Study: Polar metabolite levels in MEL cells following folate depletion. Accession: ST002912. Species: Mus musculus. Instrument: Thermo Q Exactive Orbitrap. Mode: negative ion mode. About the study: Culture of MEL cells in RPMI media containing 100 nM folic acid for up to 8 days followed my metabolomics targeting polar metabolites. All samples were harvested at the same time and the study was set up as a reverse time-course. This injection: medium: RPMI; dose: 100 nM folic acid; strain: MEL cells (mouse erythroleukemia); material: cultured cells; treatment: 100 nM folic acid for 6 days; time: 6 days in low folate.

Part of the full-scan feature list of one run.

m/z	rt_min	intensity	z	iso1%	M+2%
125.900	4.37	5.5e4	-	-	-
226.109	4.37	4.6e4	-	-	-
191.030	4.37	3.6e4	-	-	-
132.049	4.37	3.2e4	-	-	-
140.072	4.37	3.0e4	-	-	-
175.062	4.37	2.8e4	-	-	-
103.004	4.40	4.8e5	-	-	-
128.036	4.40	4.0e5	1	8	-
103.999	4.40	2.7e5	-	-	-
240.086	4.40	2.0e5	-	-	-
200.003	4.40	1.5e5	-	-	-
218.115	4.40	4.1e4	-	-	-
94.950	4.40	3.8e4	-	-	-
173.046	4.40	3.0e4	-	-	-
279.125	4.40	3.0e4	-	-	-
254.081	4.40	2.7e4	-	-	-
130.999	4.40	2.5e4	-	-	-
211.017	4.40	2.4e4	-	-	-
136.020	4.42	3.5e5	-	-	-
257.968	4.42	1.4e5	-	-	-
155.047	4.42	1.0e5	-	-	-
153.020	4.42	3.8e4	-	-	-
251.130	4.42	3.2e4	-	-	-
259.921	4.42	2.5e4	-	-	-
154.960	4.42	2.4e4	-	-	-
177.041	4.44	7.5e4	-	-	-
303.201	4.44	4.2e4	-	-	-
804.581	4.44	3.1e4	-	-	-
192.104	4.44	2.8e4	-	-	-
235.135	4.44	2.6e4	-	-	-
234.151	4.44	2.5e4	-	-	-
260.130	4.44	2.4e4	-	-	-
82.030	4.47	2.8e4	-	-	-
97.041	4.47	2.8e4	-	-	-
176.039	4.47	2.7e4	-	-	-
232.925	4.49	4.9e5	-	-	-
194.940	4.49	1.6e5	-	-	-
370.870	4.49	1.3e5	-	-	-
322.078	4.49	6.7e4	-	-	-
132.057	4.49	3.8e4	-	-	-
220.147	4.49	3.3e4	-	-	-
277.018	4.52	1.0e5	-	-	-
221.094	4.52	5.7e4	-	-	-
144.103	4.52	4.8e4	-	-	-
256.060	4.52	3.5e4	-	-	-
170.102	4.52	3.5e4	-	-	-
265.063	4.52	3.2e4	-	-	-
141.056	4.52	2.8e4	-	-	-
296.101	4.54	1.1e5	-	-	-
92.975	4.54	6.7e4	-	-	-
160.062	4.54	6.5e4	-	-	-
306.030	4.54	5.4e4	-	-	-
261.150	4.54	3.2e4	-	-	-
200.174	4.54	3.0e4	-	-	-
176.058	4.54	2.9e4	-	-	-
395.391	4.54	2.8e4	-	-	-
96.978	4.56	4.9e5	-	-	-
134.048	4.56	3.2e5	-	-	-
168.053	4.56	1.8e5	-	-	-
327.192	4.56	3.7e4	-	-	-
78.967	4.56	3.3e4	-	-	-
91.030	4.56	2.5e4	-	-	-
129.025	4.59	5.0e4	-	-	-
146.083	4.59	4.8e4	-	-	-
218.115	4.59	4.8e4	-	-	-
148.026	4.59	3.3e4	-	-	-
237.150	4.59	3.0e4	-	-	-
297.154	4.61	3.3e5	-	-	-
243.013	4.61	1.4e5	-	-	-
515.197	4.61	5.4e4	-	-	-
316.951	4.61	4.5e4	-	-	-
199.134	4.61	4.2e4	-	-	-
168.955	4.61	4.2e4	-	-	-
223.135	4.61	3.8e4	-	-	-
167.108	4.61	3.4e4	-	-	-
227.166	4.61	3.3e4	-	-	-
185.112	4.61	2.5e4	-	-	-
210.987	4.64	1.9e5	-	-	-
288.930	4.64	1.7e5	-	-	-
279.085	4.64	1.5e5	-	-	-
358.065	4.64	1.1e5	-	-	-
133.016	4.64	6.6e4	-	-	-
360.081	4.64	5.7e4	-	-	-
455.161	4.64	4.6e4	-	-	-
381.375	4.64	3.7e4	-	-	-
310.177	4.64	3.5e4	-	-	-
381.233	4.64	3.0e4	-	-	-
390.092	4.64	3.0e4	-	-	-
244.986	4.64	2.7e4	-	-	-
133.051	4.64	2.4e4	-	-	-
149.046	4.66	2.0e5	-	-	-
411.043	4.66	1.1e5	-	-	-
182.992	4.66	1.1e5	-	-	-
389.018	4.66	9.5e4	-	-	-
301.142	4.66	7.5e4	-	-	-
139.002	4.66	6.8e4	-	-	-
125.900	4.66	5.4e4	-	-	-
213.125	4.66	4.5e4	-	-	-
275.168	4.66	4.0e4	-	-	-
501.181	4.66	3.9e4	-	-	-
